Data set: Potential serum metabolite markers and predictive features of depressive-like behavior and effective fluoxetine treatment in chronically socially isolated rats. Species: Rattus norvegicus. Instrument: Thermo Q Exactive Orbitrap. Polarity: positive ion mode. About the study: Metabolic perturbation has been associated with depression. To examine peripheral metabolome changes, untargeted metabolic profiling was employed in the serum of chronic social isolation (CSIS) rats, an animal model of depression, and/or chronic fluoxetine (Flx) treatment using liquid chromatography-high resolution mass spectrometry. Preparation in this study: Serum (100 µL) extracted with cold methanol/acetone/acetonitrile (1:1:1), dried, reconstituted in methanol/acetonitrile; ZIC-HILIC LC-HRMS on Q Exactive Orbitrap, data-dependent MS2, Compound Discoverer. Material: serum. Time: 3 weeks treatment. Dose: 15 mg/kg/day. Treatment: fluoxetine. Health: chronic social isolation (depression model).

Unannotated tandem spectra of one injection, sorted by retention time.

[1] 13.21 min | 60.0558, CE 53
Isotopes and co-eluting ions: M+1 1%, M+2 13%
[60.0561, 100.0]
[60.0812, 13.4]

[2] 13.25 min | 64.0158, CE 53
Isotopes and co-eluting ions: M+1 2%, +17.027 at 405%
[52.3968, 73.6]
[55.1083, 91.3]
[55.3796, 93.8]
[64.0183, 100.0]

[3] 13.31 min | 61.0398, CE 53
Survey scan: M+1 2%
[53.0482, 0.9]
[58.6340, 1.1]
[61.0401, 100.0]

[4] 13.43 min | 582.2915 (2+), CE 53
[84.0448, 15.0]
[84.0810, 100.0]
[86.0966, 48.6]
[88.0393, 11.6]
[91.9513, 10.9]
[92.9622, 6.9]
[129.1020, 9.2]
[142.0368, 7.5]
[151.6616, 7.4]
[294.6222, 8.5]
[461.9456, 8.2]
[526.8051, 8.0]
[546.3253, 8.5]
[582.2899, 32.3]
[931.8203, 8.7]
[957.4273, 8.8]
[1142.5582, 9.1]

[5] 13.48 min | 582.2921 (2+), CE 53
[84.0445, 10.3]
[84.0811, 100.0]
[86.0967, 54.8]
[88.0396, 9.5]
[96.9271, 8.9]
[100.4494, 9.6]
[108.6398, 7.6]
[129.1023, 21.9]
[350.6827, 9.9]
[450.3242, 9.1]
[507.4151, 9.4]
[582.2914, 26.0]
[597.3411, 12.2]

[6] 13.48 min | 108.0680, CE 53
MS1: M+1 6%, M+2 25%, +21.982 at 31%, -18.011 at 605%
[50.3689, 35.9]
[54.3711, 37.0]
[58.1581, 41.1]
[91.9485, 100.0]
[91.9539, 84.5]
[95.3129, 45.9]
[98.8530, 40.4]

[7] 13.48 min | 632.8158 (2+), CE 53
[112.0754, 22.8]
[129.1029, 39.6]
[130.0867, 55.4]
[193.9348, 19.9]
[299.7730, 21.7]
[456.0182, 21.1]
[632.8176, 100.0]
[721.4133, 20.2]
[942.1805, 22.9]

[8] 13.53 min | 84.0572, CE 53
[53.6534, 11.8]
[56.0500, 100.0]
[58.2098, 12.7]
[64.8746, 13.6]

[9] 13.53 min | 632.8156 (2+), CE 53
[88.0396, 32.5]
[98.0601, 18.9]
[112.0760, 49.3]
[129.1028, 100.0]
[130.0867, 81.6]
[153.1040, 17.0]
[173.1291, 17.2]
[175.1075, 24.6]
[185.0925, 23.5]
[277.1049, 19.4]
[280.6010, 16.9]
[326.4215, 17.1]
[498.6600, 16.2]
[532.2706, 18.2]
[588.2916, 22.3]
[588.7933, 17.6]
[632.8196, 99.2]
[1062.4941, 27.7]

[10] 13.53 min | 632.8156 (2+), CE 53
[88.0395, 48.4]
[91.9529, 53.0]
[101.2834, 50.3]
[112.0758, 82.1]
[129.1021, 80.2]
[130.0867, 100.0]
[136.5708, 44.9]
[157.0487, 45.2]
[205.2160, 60.6]
[206.3324, 44.1]
[410.5629, 45.6]
[470.1367, 65.6]
[634.3216, 72.0]
[800.8566, 55.5]

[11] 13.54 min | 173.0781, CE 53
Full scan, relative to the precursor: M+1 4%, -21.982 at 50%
[75.0631, 14.9]
[86.0967, 100.0]
[124.8985, 16.6]
[132.1023, 16.1]
[173.0789, 22.5]

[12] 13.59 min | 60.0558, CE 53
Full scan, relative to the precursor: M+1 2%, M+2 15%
[60.0561, 100.0]
[60.0812, 14.1]

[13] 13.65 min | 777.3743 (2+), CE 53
[113.0709, 4.7]
[120.0810, 32.4]
[130.6365, 4.5]
[148.6309, 4.8]
[175.1191, 5.9]
[187.4308, 6.2]
[237.2284, 5.9]
[247.8173, 5.8]
[288.2025, 7.3]
[308.5121, 7.1]
[358.0467, 7.1]
[407.3377, 6.5]
[777.3776, 100.0]
[1429.4196, 8.3]

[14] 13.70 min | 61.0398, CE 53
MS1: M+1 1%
[50.9817, 1.2]
[61.0401, 100.0]

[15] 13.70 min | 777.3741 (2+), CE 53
[116.0706, 16.2]
[120.0805, 87.4]
[120.0881, 16.5]
[135.2199, 13.6]
[143.2044, 13.8]
[175.1189, 27.8]
[189.0873, 21.2]
[205.1856, 17.3]
[229.4485, 16.6]
[244.9535, 20.0]
[305.1858, 17.9]
[468.2900, 26.2]
[482.1953, 27.9]
[502.6281, 29.7]
[777.3779, 100.0]
[830.6028, 33.4]
[1476.6171, 29.4]
[1546.7406, 26.9]

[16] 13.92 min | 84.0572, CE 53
[52.2664, 19.0]
[53.7844, 20.3]
[56.0499, 100.0]
[60.4204, 21.0]
[60.5647, 20.3]
[82.4656, 19.8]

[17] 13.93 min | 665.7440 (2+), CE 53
[91.9513, 29.8]
[104.1074, 100.0]
[111.6794, 11.0]
[168.2027, 9.0]
[221.0185, 91.1]
[237.6952, 11.2]
[280.0923, 19.0]
[293.1949, 10.2]
[504.3034, 10.4]
[537.1960, 67.7]
[794.2999, 86.2]
[795.2990, 21.6]
[795.4410, 10.4]
[937.0261, 10.9]

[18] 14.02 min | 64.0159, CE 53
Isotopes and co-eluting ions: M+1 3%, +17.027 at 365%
[51.4583, 39.8]
[59.5850, 44.3]
[64.0185, 100.0]

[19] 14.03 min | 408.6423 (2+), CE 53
[57.1239, 56.3]
[60.2315, 70.1]
[62.1900, 74.0]
[64.4254, 68.2]
[68.3528, 69.9]
[89.2253, 71.9]
[115.4931, 75.7]
[151.5838, 67.0]
[200.8114, 90.8]
[212.1079, 73.5]
[222.1965, 77.6]
[534.6940, 100.0]

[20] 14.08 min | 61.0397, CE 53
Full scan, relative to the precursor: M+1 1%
[61.0401, 100.0]
[61.0846, 1.4]

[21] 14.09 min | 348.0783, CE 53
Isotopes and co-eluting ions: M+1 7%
[60.0383, 45.0]
[71.0733, 76.8]
[104.1076, 91.2]
[160.0064, 42.4]
[213.9404, 52.7]
[221.0199, 76.0]
[237.0258, 56.9]
[280.0929, 100.0]

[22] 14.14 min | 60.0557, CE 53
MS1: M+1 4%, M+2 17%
[60.0448, 13.7]
[60.0561, 100.0]
[60.0812, 20.8]

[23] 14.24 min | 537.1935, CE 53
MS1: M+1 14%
[60.0810, 44.5]
[71.0732, 76.4]
[86.0968, 46.4]
[104.1072, 90.5]
[221.0204, 48.2]
[278.2586, 53.4]
[398.9339, 44.5]
[472.2495, 42.8]
[537.1931, 100.0]

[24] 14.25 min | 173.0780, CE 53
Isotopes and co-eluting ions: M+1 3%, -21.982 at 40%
[54.0112, 12.0]
[64.9779, 14.2]
[86.0966, 100.0]
[132.1031, 20.3]

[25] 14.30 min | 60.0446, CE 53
[60.0561, 100.0]
[60.0812, 16.7]

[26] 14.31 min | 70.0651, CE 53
[56.4784, 1.7]
[70.0654, 100.0]

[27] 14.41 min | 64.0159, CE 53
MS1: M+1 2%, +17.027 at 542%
[52.2206, 90.3]
[60.7973, 100.0]

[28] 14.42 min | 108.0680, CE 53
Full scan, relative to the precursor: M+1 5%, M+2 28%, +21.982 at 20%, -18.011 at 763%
[56.3477, 87.1]
[57.6921, 86.8]
[69.1655, 98.9]
[80.1495, 99.1]
[98.6800, 100.0]
[101.4436, 94.4]

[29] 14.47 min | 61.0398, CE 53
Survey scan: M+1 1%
[61.0401, 100.0]
[61.0845, 1.3]

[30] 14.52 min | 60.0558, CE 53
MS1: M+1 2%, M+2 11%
[60.0561, 100.0]
[60.0812, 16.1]

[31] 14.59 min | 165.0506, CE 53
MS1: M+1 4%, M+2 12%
[50.2298, 82.8]
[51.7660, 76.9]
[59.0963, 72.4]
[101.6775, 87.2]
[118.6786, 80.1]
[124.0404, 100.0]
[137.9279, 82.3]

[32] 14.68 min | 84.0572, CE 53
[56.0500, 100.0]
[62.0333, 14.0]

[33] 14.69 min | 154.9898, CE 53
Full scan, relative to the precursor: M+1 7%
[55.0146, 61.5]
[72.9373, 100.0]
[103.0570, 72.8]
[114.0922, 88.2]

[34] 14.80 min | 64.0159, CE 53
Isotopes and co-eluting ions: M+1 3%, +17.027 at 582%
[64.0186, 100.0]

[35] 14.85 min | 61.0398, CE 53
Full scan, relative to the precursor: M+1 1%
[50.0529, 0.9]
[53.3437, 1.0]
[61.0400, 100.0]

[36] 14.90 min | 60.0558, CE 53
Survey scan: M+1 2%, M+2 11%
[60.0448, 14.2]
[60.0561, 100.0]
[60.0812, 17.2]

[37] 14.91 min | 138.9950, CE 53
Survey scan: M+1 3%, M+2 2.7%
[61.4715, 31.3]
[92.1105, 100.0]
[98.9753, 30.4]

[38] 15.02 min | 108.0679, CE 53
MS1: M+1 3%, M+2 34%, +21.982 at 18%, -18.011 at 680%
[54.5136, 57.5]
[69.1972, 59.3]
[70.3650, 56.5]
[72.1119, 59.8]
[81.9009, 59.8]
[91.9497, 100.0]
[98.8036, 78.7]

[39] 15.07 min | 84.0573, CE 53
[50.3010, 18.7]
[54.6677, 19.2]
[54.6798, 20.4]
[56.0499, 100.0]
[69.4046, 20.2]
[71.2268, 20.8]
[82.4317, 20.5]

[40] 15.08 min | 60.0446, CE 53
[60.0448, 13.3]
[60.0561, 100.0]
[60.0812, 17.4]

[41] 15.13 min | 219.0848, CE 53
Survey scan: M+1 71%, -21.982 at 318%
[84.0809, 100.0]
[91.9526, 83.2]
[116.0670, 58.8]
[173.9505, 67.2]
[186.0863, 59.0]

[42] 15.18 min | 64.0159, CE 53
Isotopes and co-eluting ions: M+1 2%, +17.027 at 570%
[51.0263, 90.1]
[56.8749, 100.0]

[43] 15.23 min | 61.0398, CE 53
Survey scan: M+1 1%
[61.0401, 100.0]
[61.0845, 1.3]

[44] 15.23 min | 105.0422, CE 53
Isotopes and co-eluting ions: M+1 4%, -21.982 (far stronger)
[59.0688, 34.7]
[60.0810, 36.9]
[61.0846, 100.0]

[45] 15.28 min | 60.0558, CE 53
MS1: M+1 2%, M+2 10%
[60.0449, 13.0]
[60.0561, 100.0]
[60.0812, 20.9]

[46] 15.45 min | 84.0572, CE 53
[51.9198, 13.0]
[56.0500, 100.0]
[71.9767, 14.3]

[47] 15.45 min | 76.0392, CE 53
[58.0654, 100.0]

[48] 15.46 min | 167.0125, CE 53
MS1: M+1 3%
[51.8005, 37.1]
[52.0700, 40.2]
[52.7679, 39.5]
[56.1371, 45.5]
[56.8538, 35.6]
[67.0492, 40.8]
[80.2704, 49.6]
[106.7206, 43.2]
[126.0188, 100.0]
[154.3204, 49.3]

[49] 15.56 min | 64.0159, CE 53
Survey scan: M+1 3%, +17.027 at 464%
[53.9506, 80.2]
[56.1887, 75.4]
[58.1618, 85.8]
[64.0186, 100.0]

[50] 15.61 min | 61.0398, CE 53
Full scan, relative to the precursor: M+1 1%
[61.0401, 100.0]
[61.0846, 1.8]

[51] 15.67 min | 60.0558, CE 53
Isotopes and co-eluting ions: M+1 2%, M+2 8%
[60.0448, 13.8]
[60.0561, 100.0]
[60.0812, 17.2]

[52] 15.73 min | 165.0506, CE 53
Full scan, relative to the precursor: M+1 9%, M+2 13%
[61.3854, 54.8]
[65.3370, 56.8]
[73.5827, 54.1]
[78.2843, 52.7]
[80.6924, 65.6]
[98.3979, 75.1]
[119.0193, 100.0]
[126.2994, 60.9]

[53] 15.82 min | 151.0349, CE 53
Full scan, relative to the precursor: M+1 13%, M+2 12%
[54.5464, 51.2]
[67.0436, 67.4]
[105.0036, 100.0]
[117.7748, 67.7]
[134.8272, 55.5]

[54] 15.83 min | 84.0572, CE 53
[56.0500, 100.0]
[56.5614, 13.8]
[62.7395, 12.1]

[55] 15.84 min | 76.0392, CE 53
[50.3553, 28.3]
[58.0656, 100.0]
[63.9174, 27.5]

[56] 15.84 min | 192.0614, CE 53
[50.0110, 4.2]
[61.0175, 4.9]
[68.9431, 5.2]
[68.9824, 18.1]
[71.8864, 5.3]
[82.0141, 12.2]
[86.9930, 56.5]
[91.9518, 6.7]
[100.0246, 61.9]
[105.0037, 91.0]
[110.0089, 8.9]
[118.0353, 30.2]
[123.0140, 13.9]
[123.0406, 11.0]
[128.0194, 100.0]
[131.8252, 5.7]
[146.0301, 36.5]
[151.0358, 25.0]

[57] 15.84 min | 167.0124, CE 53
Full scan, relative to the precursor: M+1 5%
[59.7653, 44.6]
[67.0809, 48.3]
[80.4896, 55.2]
[83.6972, 44.0]
[89.5690, 45.0]
[91.9486, 58.1]
[111.6718, 51.3]
[119.4239, 42.3]
[124.3065, 49.4]
[126.0186, 100.0]

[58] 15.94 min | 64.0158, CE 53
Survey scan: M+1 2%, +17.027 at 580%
[61.9373, 69.3]
[64.0184, 100.0]

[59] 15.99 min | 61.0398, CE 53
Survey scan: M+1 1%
[61.0401, 100.0]
[61.0846, 1.3]

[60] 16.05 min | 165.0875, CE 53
[60.0570, 29.1]
[73.0602, 4.8]
[87.0525, 13.9]
[88.0603, 24.6]
[89.0681, 56.1]
[100.0558, 33.5]
[102.0715, 10.8]
[118.0795, 100.0]
[165.0883, 13.0]
